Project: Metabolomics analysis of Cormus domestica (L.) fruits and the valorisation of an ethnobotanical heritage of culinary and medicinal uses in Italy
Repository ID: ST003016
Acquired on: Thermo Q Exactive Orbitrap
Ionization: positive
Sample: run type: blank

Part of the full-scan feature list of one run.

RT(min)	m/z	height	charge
11.10	420.8844	3.1e5	-
11.10	186.1179	2.9e5	-
11.10	487.2450	1.3e6	1
11.10	841.5789	1.1e6	1
11.10	861.5477	1.0e6	1
11.10	235.9097	2.9e5	-
11.10	182.0234	2.8e5	-
11.11	494.3470	9.4e5	-
11.11	539.2587	7.8e5	-
11.11	239.0546	6.0e5	-
11.11	207.0282	5.5e5	-
11.11	508.3628	5.1e5	-
11.11	407.3128	3.8e5	-
11.11	486.8659	3.4e5	-
11.11	242.2474	3.0e5	-
11.11	358.3077	2.9e5	-
11.11	129.9593	2.9e5	-
11.12	338.2838	1.1e6	-
11.12	209.0330	4.1e5	-
11.12	195.1225	3.8e5	-
11.12	143.1064	3.0e5	-
11.12	317.2450	5.2e5	-
11.12	127.0387	3.3e5	-
11.12	381.2613	3.2e5	-
11.12	86.0599	3.2e5	-
11.12	139.0543	3.1e5	-
11.12	262.9158	3.0e5	-
11.12	151.0962	2.8e5	-
11.13	123.0915	2.8e5	-
11.13	312.3257	4.6e5	-
11.13	227.1750	2.9e5	-
11.14	113.0707	3.4e5	-
11.14	167.1069	2.9e5	-
11.14	185.0779	3.0e5	-
11.14	110.0599	2.9e5	-
11.15	397.3284	4.4e5	-
11.15	110.0085	3.2e5	-
11.15	331.2164	2.9e5	-
11.15	382.8722	2.8e5	-
11.15	553.4586	2.8e5	-
11.15	548.6123	9.1e5	1
11.15	519.3650	5.9e5	-
11.15	353.3023	4.5e5	-
11.15	349.2345	2.9e5	-
11.16	536.6122	2.2e6	1
11.16	140.0680	6.6e5	-
11.16	427.2809	3.2e5	-
11.16	517.3703	2.9e5	-
11.16	405.2429	5.1e5	-
11.16	155.1539	3.7e5	-
11.17	537.3756	5.8e5	-
11.17	679.5478	3.0e5	-
11.17	171.0737	2.9e5	-
11.17	192.9793	2.8e5	-
11.17	217.0468	2.8e5	-
11.17	162.9915	1.1e6	-
11.17	149.0065	9.9e5	-
11.17	131.0013	2.7e5	-
11.18	149.0059	7.0e5	-
11.18	107.0370	3.2e5	-
11.18	178.9745	2.8e5	-
11.18	149.0229	1.8e6	-
11.19	668.6179	1.0e6	1
11.19	383.3990	7.3e5	-
11.19	539.3913	5.2e5	-
11.19	116.9900	4.5e5	-
11.20	149.0229	1.8e6	-
11.20	149.9717	3.0e5	-
11.20	165.9877	2.8e5	-
11.21	563.3912	7.6e5	-
11.21	86.0599	3.3e5	-
11.21	135.9997	3.2e5	-
11.21	210.9054	3.0e5	-
11.22	255.1490	3.1e5	-
11.22	202.1798	2.8e5	-
11.22	149.0183	6.8e5	-
11.22	297.2400	4.0e5	-
11.22	98.9606	3.1e5	-
11.22	137.0595	3.0e5	-
11.22	162.9498	2.7e5	-
11.23	211.1299	3.2e5	-
11.23	110.0599	3.1e5	-
11.23	565.4068	8.4e5	-
11.23	155.1539	3.2e5	-
11.23	219.1741	3.1e5	-
11.23	186.1178	2.9e5	-
11.24	325.2713	3.0e5	-
11.24	313.2734	3.5e5	-
11.24	143.1064	3.2e5	-
11.24	183.0990	3.0e5	-
11.25	350.3414	1.6e6	-
11.25	98.9607	3.3e5	-
11.25	204.1414	3.1e5	-
11.25	207.0015	2.8e5	-
11.25	312.3258	2.2e6	1
11.25	334.3076	2.1e6	1
11.25	478.3885	2.0e6	-
11.25	831.5733	7.0e5	1
11.25	509.2847	5.8e5	-
11.25	458.2744	5.1e5	-
11.25	139.9877	4.0e5	-
11.25	203.0587	3.0e5	-
11.25	575.4118	2.9e5	-
11.26	149.0070	7.8e5	-
11.26	811.6053	6.0e5	1
11.26	104.1068	3.5e5	-
11.26	241.0290	2.8e5	-
11.26	165.0881	3.2e5	-
11.27	397.3308	1.0e6	-
11.27	355.2519	8.9e5	-
11.27	369.2312	4.9e5	-
11.27	456.4042	4.7e5	-
11.27	156.9539	3.4e5	-
11.27	553.4070	1.2e6	1
11.27	185.0780	3.9e5	-
11.27	503.2668	3.3e5	-
11.28	216.9993	2.8e5	-
11.28	492.4040	7.2e5	-
11.29	464.3730	2.2e6	1
11.29	457.2709	1.7e6	-
11.29	479.3918	7.2e5	-
11.29	859.6048	7.0e5	1
11.29	123.0915	2.9e5	-
11.29	696.6500	4.6e5	-
11.29	74.0680	4.0e5	-
11.29	269.2472	3.1e5	-
11.29	241.1044	3.1e5	-
11.31	149.0230	2.3e6	-
11.31	579.4226	2.1e6	1
11.31	376.2972	1.3e6	1
11.31	383.3991	1.2e6	-
11.31	421.3295	5.4e5	-
11.31	129.9593	3.1e5	-
11.31	219.1741	3.0e5	-
11.31	381.2608	2.9e5	-
11.32	422.2938	5.1e5	-
11.32	382.8720	3.3e5	-
11.32	111.0552	2.9e5	-
11.32	327.2524	3.0e5	-
11.33	493.3493	5.8e5	-
11.33	111.0803	3.2e5	-
11.33	151.0962	3.0e5	-
11.33	107.0701	2.9e5	-
11.33	434.3338	2.9e5	-
11.33	578.6591	5.9e5	1
11.33	773.6620	3.6e5	-
11.33	84.0806	3.3e5	-
11.33	183.1009	3.2e5	-
11.33	143.1064	3.2e5	-
11.33	313.2733	3.1e5	-
11.33	195.1224	3.0e5	-
11.33	269.1720	2.8e5	-
11.34	162.9914	9.6e5	-
11.34	149.0182	6.6e5	-
11.34	87.0829	4.1e5	-
11.34	168.9190	3.4e5	-
11.34	433.3303	9.0e5	-
11.34	737.5535	5.9e5	-
11.34	337.2710	3.5e5	-
11.35	141.9584	1.2e6	-
11.35	297.2786	7.7e5	-
11.35	440.8686	2.8e5	-
11.35	409.3283	8.3e5	-
11.35	142.0837	3.0e5	-
11.35	764.8326	2.8e5	-
11.36	149.0058	8.4e5	-
11.36	210.9055	3.4e5	-
11.36	283.1512	3.2e5	-
11.36	738.5568	3.1e5	-
11.37	194.9796	2.8e5	-
11.37	162.9497	3.1e5	-
11.37	123.0915	2.9e5	-
11.37	161.0562	2.8e5	-
11.38	162.9914	1.0e6	-
11.38	149.0070	8.6e5	-
11.39	86.0599	3.1e5	-
11.40	366.3726	7.8e5	-
11.40	388.3544	6.8e5	-
11.40	420.8847	2.8e5	-
11.40	167.0337	1.0e6	-
11.40	158.0962	3.3e5	-
11.40	165.9877	3.3e5	-
11.40	372.8812	3.1e5	-
11.40	160.0453	2.8e5	-
11.41	351.2501	3.3e5	-
11.41	153.0700	3.1e5	-
11.41	289.9252	2.7e5	-
11.41	497.3960	3.3e5	-
11.41	382.8721	3.1e5	-
11.42	162.9913	1.1e6	-
11.42	110.0598	3.2e5	-
11.42	255.1489	3.1e5	-
11.42	217.0468	2.9e5	-
11.43	113.1072	3.0e5	-
11.43	106.9636	2.9e5	-
11.43	304.9331	2.9e5	-
11.43	149.0229	1.7e6	-
11.43	100.0755	3.4e5	-
11.43	211.1298	3.2e5	-
11.43	367.2452	2.8e5	-
11.43	90.0912	2.8e5	-
11.44	159.0156	4.2e5	-
11.44	469.3850	3.7e5	-
11.44	182.0234	3.4e5	-
11.44	271.1512	2.8e5	-
11.44	160.0453	3.8e5	-
11.44	307.2243	3.2e5	-
11.44	210.9054	2.8e5	-
11.45	306.8942	5.9e5	-
11.45	143.1064	2.9e5	-
11.45	269.1721	2.8e5	-
11.45	381.3332	3.6e5	-
11.45	440.8684	2.9e5	-
11.45	334.9144	2.9e5	-
11.45	193.1308	2.8e5	-
11.45	281.1355	2.8e5	-
11.46	165.0881	3.4e5	-
11.46	165.9877	3.2e5	-
11.46	162.9914	1.0e6	-
11.46	172.0940	3.0e5	-
11.47	87.0830	3.5e5	-
11.47	262.9922	3.7e5	-
11.47	838.8370	3.6e5	-
11.47	135.9924	2.9e5	-
11.48	131.0013	2.9e5	-
11.48	107.0370	3.6e5	-
11.48	111.0802	3.4e5	-
11.48	138.0664	3.0e5	-
11.48	138.0910	2.9e5	-
11.48	240.9024	2.8e5	-
11.49	465.3334	2.4e6	1
11.49	875.7297	8.6e5	-
11.49	839.6360	6.3e5	-
11.49	129.0656	4.1e5	-
11.49	421.3284	3.9e5	-
11.49	262.9158	3.2e5	-
11.49	204.1415	3.2e5	-
11.49	152.0083	3.1e5	-
11.50	472.4354	2.4e6	1
11.50	444.4041	2.2e6	1
11.50	517.3468	8.9e5	-
11.50	486.4512	6.9e5	-
11.50	511.3297	5.9e5	-
11.50	488.4305	4.9e5	-
11.50	193.9955	3.3e5	-
11.50	139.0728	3.1e5	-
11.50	243.2871	3.5e5	-
11.50	225.1455	3.3e5	-
11.51	352.3569	2.6e6	1
11.51	374.3388	2.1e6	1
11.51	411.4302	5.1e5	-
11.51	193.0081	3.3e5	-
11.51	551.6307	3.0e5	-
11.51	87.0831	3.0e5	-
11.51	128.0680	2.9e5	-
11.51	536.1645	1.5e6	1
11.51	541.1200	8.0e5	1
11.51	149.9717	3.0e5	-
11.51	362.2406	3.0e5	-
11.52	221.9376	2.9e5	-
11.53	257.2664	3.3e5	-
11.53	269.2471	3.2e5	-
11.53	157.0018	3.2e5	-
11.53	194.9796	2.8e5	-
11.54	149.0229	1.6e6	-
11.54	425.3617	5.9e5	-
11.54	440.8685	2.9e5	-
11.54	315.1775	2.8e5	-
11.54	581.4377	5.5e5	-
11.54	129.9593	3.6e5	-
11.54	506.4196	3.6e5	-
11.54	94.0650	3.1e5	-
11.54	393.2092	2.8e5	-
11.55	162.9914	9.9e5	-
11.55	156.9538	3.7e5	-
11.55	161.9856	2.8e5	-
11.56	166.0641	4.0e5	-
11.56	839.6358	3.7e5	-
11.56	138.0547	3.2e5	-
11.56	139.1115	2.9e5	-
11.57	472.4354	1.5e6	1
11.57	465.3334	1.3e6	1
11.57	162.9913	1.0e6	-
11.57	444.4041	1.0e6	-
11.57	486.4510	7.0e5	-
11.57	517.3475	5.5e5	-
11.57	875.7304	4.2e5	-
11.57	141.0908	4.1e5	-
11.57	123.0914	3.0e5	-
11.57	479.2585	4.6e5	-
11.57	228.9555	3.5e5	-
11.57	162.9497	2.9e5	-
11.57	379.2449	2.9e5	-
11.58	362.3389	6.9e5	-
11.58	408.9185	5.0e5	-
11.58	351.2498	3.4e5	-
11.58	437.3448	3.4e5	-
11.58	90.0912	3.1e5	-
11.58	172.0940	3.0e5	-
11.59	521.3806	7.5e5	-
11.59	84.0806	3.5e5	-
11.59	133.0302	3.3e5	-
11.59	201.1481	2.9e5	-
11.60	441.3331	2.6e6	1
11.60	162.9913	1.0e6	-
11.60	116.9815	6.3e5	-
11.60	149.9717	3.6e5	-
11.60	211.1297	2.8e5	-
11.60	142.0836	3.3e5	-
11.60	388.3544	3.3e5	-
11.60	162.9584	3.3e5	-
11.60	199.1689	2.9e5	-
11.61	83.0102	4.6e5	-
11.61	159.0144	3.4e5	-
11.61	187.0575	3.2e5	-
11.62	149.0229	2.0e6	-
11.62	257.1355	3.4e5	-
11.62	368.3883	1.7e6	-
11.62	390.3701	1.3e6	-
11.62	216.9992	3.5e5	-
11.62	194.9796	3.1e5	-
11.62	337.1981	3.0e5	-
11.63	450.8593	3.6e5	-
11.63	361.2344	3.5e5	-
11.63	159.0141	3.5e5	-
11.63	271.1512	3.4e5	-
11.63	437.3595	6.6e5	-
11.63	164.9465	3.2e5	-
11.63	237.0737	2.8e5	-
11.64	245.0781	6.0e5	-
11.64	903.7304	3.5e5	-
11.64	104.0704	3.4e5	-
11.64	478.3882	3.4e5	-
11.64	241.1043	3.3e5	-
11.64	917.6978	3.3e5	-
11.64	497.3959	3.2e5	-
11.64	901.7240	1.6e6	-
11.64	501.3750	2.9e5	-
11.64	142.0836	2.7e5	-
11.65	210.9364	3.3e5	-
11.65	106.9636	3.3e5	-
11.66	902.7276	9.3e5	-
11.66	129.9593	3.5e5	-
11.66	211.1438	3.5e5	-
11.66	162.9496	3.3e5	-
11.66	199.1689	3.1e5	-
11.66	162.9914	1.2e6	-
11.66	394.4037	7.0e5	-
11.66	416.3855	5.4e5	-
11.66	321.2395	3.4e5	-
11.66	214.9171	3.1e5	-
11.67	352.8970	4.1e5	-
11.67	225.1455	3.8e5	-
11.67	196.0136	3.5e5	-
11.67	100.0755	3.4e5	-
11.67	123.0915	3.3e5	-
11.67	138.0548	3.3e5	-
11.67	227.9693	3.1e5	-
11.67	311.1825	2.9e5	-
11.67	193.9955	2.9e5	-
11.67	289.1771	2.7e5	-
11.68	211.1297	3.8e5	-
11.68	381.2607	3.6e5	-
11.68	135.9996	3.2e5	-
11.68	732.8315	3.0e5	-
11.68	249.1093	3.0e5	-
11.68	127.0751	3.0e5	-
11.69	440.8686	3.3e5	-
11.69	313.2732	2.9e5	-
11.69	162.9914	1.1e6	-
11.69	811.6775	9.3e5	1
11.70	331.2162	3.4e5	-
11.70	228.9554	3.3e5	-
11.70	367.2451	3.0e5	-
11.70	304.9331	2.8e5	-
11.71	409.3282	7.5e5	-
11.71	98.9606	3.8e5	-
11.71	138.9892	3.5e5	-
11.71	165.0881	3.3e5	-
11.71	139.0363	3.0e5	-
11.71	161.9856	2.8e5	-
11.71	149.0062	8.7e5	-
11.71	116.9820	6.8e5	-
11.72	139.0730	3.9e5	-
11.72	337.2709	3.2e5	-
11.72	133.0302	3.2e5	-
11.72	168.9190	3.0e5	-
11.72	469.3283	1.7e6	1
11.72	482.4044	3.1e5	-
11.73	149.0229	1.9e6	-
11.73	201.1482	3.7e5	-
11.73	138.0548	3.3e5	-
11.73	481.4006	3.3e5	-
11.73	120.1017	9.9e5	-
11.74	158.0962	3.7e5	-
11.74	72.0806	3.4e5	-
11.74	284.9098	3.0e5	-
11.74	193.0084	2.9e5	-
11.74	135.9924	2.7e5	-
11.74	615.1389	9.8e5	1
